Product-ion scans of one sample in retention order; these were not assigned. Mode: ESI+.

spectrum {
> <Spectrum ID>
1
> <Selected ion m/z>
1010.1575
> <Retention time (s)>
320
#	m/z (Th)	Int.
1	110.073	1000
2	130.063	230
3	147.043	178
4	155.079	189
5	159.091	448
6	175.105	281
7	181.106	271
8	209.101	455
9	233.126	241
10	261.120	187
11	271.055	258
12	293.100	342
13	306.119	382
14	324.128	648
15	325.126	181
16	959.629	254
17	960.122	185
18	966.381	271
19	991.410	250
20	991.893	195
21	1006.149	238
22	1010.156	693
}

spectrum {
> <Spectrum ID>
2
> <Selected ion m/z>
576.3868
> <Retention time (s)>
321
#	m/z (Th)	Int.
1	86.100	14
2	110.071	12
3	120.079	11
4	121.084	9
5	129.104	16
6	136.077	11
7	157.132	11
8	171.114	9
9	185.164	8
10	195.086	9
11	201.119	10
12	213.131	10
13	213.154	13
14	214.164	10
15	242.144	10
16	285.141	11
17	385.265	9
18	558.374	100
19	559.376	35
20	564.633	9
21	574.363	14
22	576.386	1000
}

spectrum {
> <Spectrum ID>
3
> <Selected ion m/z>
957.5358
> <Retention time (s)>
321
#	m/z (Th)	Int.
1	86.097	114
2	120.084	116
3	129.101	358
4	145.056	128
5	147.043	364
6	185.128	192
7	222.128	136
8	271.057	121
9	276.168	123
10	293.098	281
11	293.187	182
12	298.211	265
13	299.206	150
14	397.278	153
15	457.237	160
16	472.295	160
17	474.257	139
18	503.307	167
19	638.299	171
20	754.442	128
21	884.498	169
22	957.538	1000
}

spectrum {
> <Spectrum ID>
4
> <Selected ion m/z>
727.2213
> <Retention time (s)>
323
#	m/z (Th)	Int.
1	107.052	22
2	119.050	23
3	129.068	24
4	129.100	31
5	136.076	22
6	147.044	262
7	148.046	35
8	181.051	20
9	213.089	22
10	271.059	1000
11	272.062	190
12	273.064	46
13	275.092	32
14	293.100	105
15	294.105	25
16	725.205	62
}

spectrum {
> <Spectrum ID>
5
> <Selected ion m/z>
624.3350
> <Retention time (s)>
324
#	m/z (Th)	Int.
1	120.079	44
2	129.102	36
3	166.085	83
4	185.163	41
5	187.107	31
6	207.112	26
7	253.115	87
8	289.942	23
9	326.169	33
10	331.952	26
11	351.957	22
12	358.169	20
13	393.968	52
14	415.970	21
15	455.982	26
16	475.990	44
17	477.984	49
18	540.002	145
19	558.011	51
20	570.319	32
21	622.025	1000
}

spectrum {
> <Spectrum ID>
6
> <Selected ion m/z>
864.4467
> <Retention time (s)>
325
#	m/z (Th)	Int.
1	110.072	325
2	129.102	233
3	159.090	224
4	185.163	650
5	199.106	484
6	213.157	1000
7	214.160	222
8	227.101	524
9	326.166	323
10	326.237	285
11	448.186	183
12	556.316	367
13	563.216	201
14	701.830	639
15	702.328	555
16	702.832	194
17	758.371	210
18	758.867	200
19	792.748	194
20	799.404	224
21	862.450	223
22	864.457	349
}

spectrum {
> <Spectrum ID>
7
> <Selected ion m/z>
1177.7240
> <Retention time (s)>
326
#	m/z (Th)	Int.
1	147.043	506
2	226.153	157
3	271.056	1000
4	272.064	155
5	293.097	568
6	294.103	294
7	324.125	268
8	377.151	230
9	433.102	237
10	502.277	164
11	541.113	190
12	563.218	155
13	725.196	173
14	726.206	174
15	964.541	338
16	965.031	381
17	1069.670	243
18	1069.932	304
19	1070.178	272
20	1070.442	537
21	1070.668	250
22	1070.929	187
}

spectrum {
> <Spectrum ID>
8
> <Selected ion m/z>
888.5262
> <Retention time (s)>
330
#	m/z (Th)	Int.
1	129.055	47
2	129.102	39
3	136.077	37
4	147.044	57
5	271.058	1000
6	272.062	224
7	273.067	45
8	293.099	42
9	380.332	36
10	398.339	34
11	433.108	117
12	434.112	51
13	725.201	124
14	726.213	49
15	868.495	84
16	869.513	67
17	870.512	96
18	871.524	46
19	884.491	124
20	885.493	143
21	886.508	165
22	888.519	107
}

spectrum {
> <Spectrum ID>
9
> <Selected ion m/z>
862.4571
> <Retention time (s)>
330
#	m/z (Th)	Int.
1	120.079	5
2	136.077	5
3	862.456	1000
}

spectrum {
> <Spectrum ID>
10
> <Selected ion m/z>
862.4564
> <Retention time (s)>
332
#	m/z (Th)	Int.
1	86.099	16
2	101.075	18
3	111.122	16
4	120.081	17
5	129.102	29
6	141.066	21
7	147.072	15
8	159.075	25
9	177.050	17
10	181.136	19
11	183.149	23
12	197.117	21
13	206.128	15
14	211.140	17
15	243.129	17
16	246.143	19
17	256.135	16
18	688.329	17
19	764.893	16
20	858.197	16
21	860.457	17
22	862.456	1000
}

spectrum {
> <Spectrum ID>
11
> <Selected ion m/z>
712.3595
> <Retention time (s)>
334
#	m/z (Th)	Int.
1	86.098	179
2	110.071	252
3	129.101	280
4	169.133	192
5	173.129	316
6	183.150	253
7	186.124	297
8	197.128	278
9	211.143	194
10	263.138	1000
11	300.118	270
12	357.141	175
13	363.704	221
14	371.158	312
15	377.701	260
16	425.241	195
17	472.205	175
18	484.250	188
19	543.313	234
20	552.828	608
21	553.334	243
22	617.340	188
}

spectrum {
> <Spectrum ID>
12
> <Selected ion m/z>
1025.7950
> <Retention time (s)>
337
#	m/z (Th)	Int.
1	110.072	176
2	120.083	193
3	129.102	240
4	136.076	252
5	159.090	300
6	176.083	158
7	183.150	373
8	189.124	189
9	221.102	514
10	226.154	455
11	249.097	1000
12	296.123	241
13	314.130	182
14	320.132	251
15	435.162	553
16	435.220	148
17	1023.171	289
18	1023.419	342
19	1023.669	400
20	1023.915	695
21	1024.170	659
22	1025.795	628
}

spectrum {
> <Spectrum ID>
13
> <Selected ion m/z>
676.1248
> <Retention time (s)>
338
#	m/z (Th)	Int.
1	86.100	98
2	133.061	105
3	136.076	683
4	147.114	146
5	183.113	108
6	183.148	107
7	185.165	988
8	186.168	143
9	199.108	658
10	200.108	99
11	201.122	245
12	211.143	103
13	213.159	812
14	214.162	110
15	227.102	1000
16	228.104	129
17	229.115	77
18	235.144	86
19	326.171	293
20	350.217	116
21	594.814	84
22	595.065	94
}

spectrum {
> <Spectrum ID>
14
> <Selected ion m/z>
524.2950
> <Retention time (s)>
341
#	m/z (Th)	Int.
1	84.081	49
2	85.031	95
3	87.098	44
4	97.026	43
5	99.044	45
6	120.083	103
7	126.133	41
8	127.039	55
9	129.054	104
10	129.102	52
11	145.048	110
12	147.066	75
13	150.063	43
14	195.114	46
15	197.156	42
16	199.109	63
17	299.155	47
18	384.333	53
19	398.339	1000
20	399.343	393
21	400.348	98
22	446.250	51
}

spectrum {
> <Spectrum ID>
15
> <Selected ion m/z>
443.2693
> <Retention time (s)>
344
#	m/z (Th)	Int.
1	85.030	30
2	129.054	32
3	398.341	1000
4	399.344	257
5	400.346	36
}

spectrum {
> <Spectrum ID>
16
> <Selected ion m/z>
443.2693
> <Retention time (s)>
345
#	m/z (Th)	Int.
1	85.031	31
2	98.098	21
3	129.054	41
4	398.340	1000
5	399.344	299
6	400.347	44
}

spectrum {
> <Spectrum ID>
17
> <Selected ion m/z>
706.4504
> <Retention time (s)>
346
#	m/z (Th)	Int.
1	706.450	1000
2	706.618	5
}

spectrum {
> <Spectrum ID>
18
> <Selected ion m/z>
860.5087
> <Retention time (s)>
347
#	m/z (Th)	Int.
1	114.091	22
2	852.508	1000
3	853.510	497
4	854.513	156
5	855.512	72
6	856.520	935
7	857.521	489
8	858.525	92
}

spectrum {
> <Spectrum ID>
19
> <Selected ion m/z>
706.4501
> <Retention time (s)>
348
#	m/z (Th)	Int.
1	704.438	11
2	706.449	1000
}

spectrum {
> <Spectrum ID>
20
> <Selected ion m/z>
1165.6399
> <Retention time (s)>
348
#	m/z (Th)	Int.
1	852.507	1000
2	853.511	493
3	854.514	153
4	855.513	37
}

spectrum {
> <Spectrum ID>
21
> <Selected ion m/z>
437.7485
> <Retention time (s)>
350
#	m/z (Th)	Int.
1	83.052	30
2	85.031	84
3	97.031	40
4	98.096	47
5	99.047	26
6	111.046	64
7	127.036	21
8	129.053	80
9	129.106	23
10	130.055	22
11	147.067	33
12	153.055	43
13	201.074	25
14	342.705	24
15	398.340	1000
16	399.344	375
17	400.348	56
18	437.749	44
}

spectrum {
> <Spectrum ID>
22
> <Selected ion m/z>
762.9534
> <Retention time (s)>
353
#	m/z (Th)	Int.
1	86.097	335
2	129.101	156
3	141.101	147
4	169.097	385
5	173.128	642
6	187.145	542
7	201.124	274
8	215.139	191
9	226.117	134
10	242.149	139
11	245.185	298
12	252.134	1000
13	270.144	490
14	271.148	221
15	316.150	138
16	383.228	204
17	412.292	194
18	514.324	441
19	515.331	158
20	554.817	145
21	600.298	170
22	632.355	191
}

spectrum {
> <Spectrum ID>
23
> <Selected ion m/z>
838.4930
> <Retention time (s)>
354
#	m/z (Th)	Int.
1	120.079	9
2	129.064	7
3	129.104	11
4	165.101	7
5	175.070	7
6	187.150	13
7	197.129	10
8	201.085	15
9	201.129	7
10	205.120	11
11	217.129	10
12	247.154	7
13	301.222	11
14	664.373	7
15	683.402	7
16	744.371	7
17	835.021	7
18	835.470	11
19	835.801	12
20	836.121	16
21	836.459	12
22	838.492	1000
}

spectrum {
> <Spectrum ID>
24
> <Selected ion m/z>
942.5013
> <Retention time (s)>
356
#	m/z (Th)	Int.
1	120.080	111
2	129.102	272
3	173.128	165
4	201.123	167
5	217.131	47
6	218.149	314
7	219.151	80
8	230.079	47
9	242.186	111
10	245.129	89
11	331.231	58
12	344.194	182
13	430.192	59
14	478.303	99
15	491.261	71
16	580.281	68
17	604.349	46
18	653.817	56
19	703.349	52
20	703.857	59
21	821.489	136
22	942.503	1000
}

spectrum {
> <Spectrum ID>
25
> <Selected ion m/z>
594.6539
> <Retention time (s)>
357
#	m/z (Th)	Int.
1	84.083	273
2	120.081	360
3	129.102	836
4	214.119	196
5	217.132	793
6	218.149	512
7	219.149	450
8	233.163	300
9	235.109	218
10	240.135	149
11	245.128	1000
12	246.131	159
13	247.143	383
14	329.150	182
15	344.195	677
16	345.197	184
17	373.174	150
18	394.212	176
19	463.271	227
20	478.302	184
21	491.263	424
22	492.262	194
}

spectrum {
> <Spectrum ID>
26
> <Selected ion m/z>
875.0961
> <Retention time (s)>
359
#	m/z (Th)	Int.
1	136.076	865
2	186.086	625
3	241.083	556
4	259.091	1000
5	299.169	380
6	315.131	451
7	406.144	502
8	444.170	316
9	534.199	343
10	602.633	424
11	696.330	429
12	696.833	348
13	704.311	294
14	741.372	302
15	761.853	760
16	818.393	686
17	818.895	510
18	854.419	297
19	867.929	446
20	868.421	385
21	868.956	341
22	871.505	333
}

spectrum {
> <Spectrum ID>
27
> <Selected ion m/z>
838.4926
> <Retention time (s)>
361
#	m/z (Th)	Int.
1	86.097	10
2	129.102	7
3	145.051	7
4	159.075	6
5	201.129	6
6	215.136	5
7	217.129	8
8	315.201	7
9	317.219	6
10	344.194	7
11	588.297	7
12	776.474	5
13	788.661	7
14	789.387	6
15	804.486	5
16	838.493	1000
}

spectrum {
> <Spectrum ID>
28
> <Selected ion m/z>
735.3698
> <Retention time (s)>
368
#	m/z (Th)	Int.
1	120.080	220
2	129.102	140
3	166.085	213
4	169.097	94
5	214.117	174
6	217.132	766
7	218.139	113
8	219.146	185
9	245.128	1000
10	246.131	192
11	247.141	205
12	265.153	370
13	329.146	154
14	344.194	424
15	473.216	116
16	509.274	342
17	510.278	151
18	515.764	93
19	529.760	188
20	530.257	117
21	701.308	201
22	702.315	89
}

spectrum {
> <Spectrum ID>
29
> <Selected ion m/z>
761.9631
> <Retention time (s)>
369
#	m/z (Th)	Int.
1	86.098	257
2	155.081	479
3	173.126	502
4	185.125	168
5	201.125	194
6	234.107	180
7	240.168	331
8	245.184	755
9	268.164	1000
10	287.098	161
11	353.259	146
12	381.247	314
13	400.189	148
14	469.201	150
15	487.213	164
16	512.342	614
17	513.346	190
18	583.327	164
19	583.830	147
20	622.032	169
21	639.872	258
22	640.380	205
}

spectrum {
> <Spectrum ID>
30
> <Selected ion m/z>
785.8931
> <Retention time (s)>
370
#	m/z (Th)	Int.
1	120.081	412
2	129.102	144
3	136.075	126
4	166.087	200
5	173.127	370
6	201.122	275
7	217.132	760
8	218.138	138
9	219.149	114
10	237.125	133
11	245.128	1000
12	246.131	134
13	247.143	105
14	265.152	297
15	316.204	111
16	344.195	429
17	345.203	93
18	504.282	107
19	509.274	328
20	510.275	103
21	580.279	127
22	653.818	118
}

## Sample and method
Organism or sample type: Solanum tuberosum
Acquired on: maXis Impact
This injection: method: C18 reversed-phase, positive polarity, maXis Impact; material: potato tuber; flesh color: Red; strain: Mountain Rose; treatment: Microwaved
Project: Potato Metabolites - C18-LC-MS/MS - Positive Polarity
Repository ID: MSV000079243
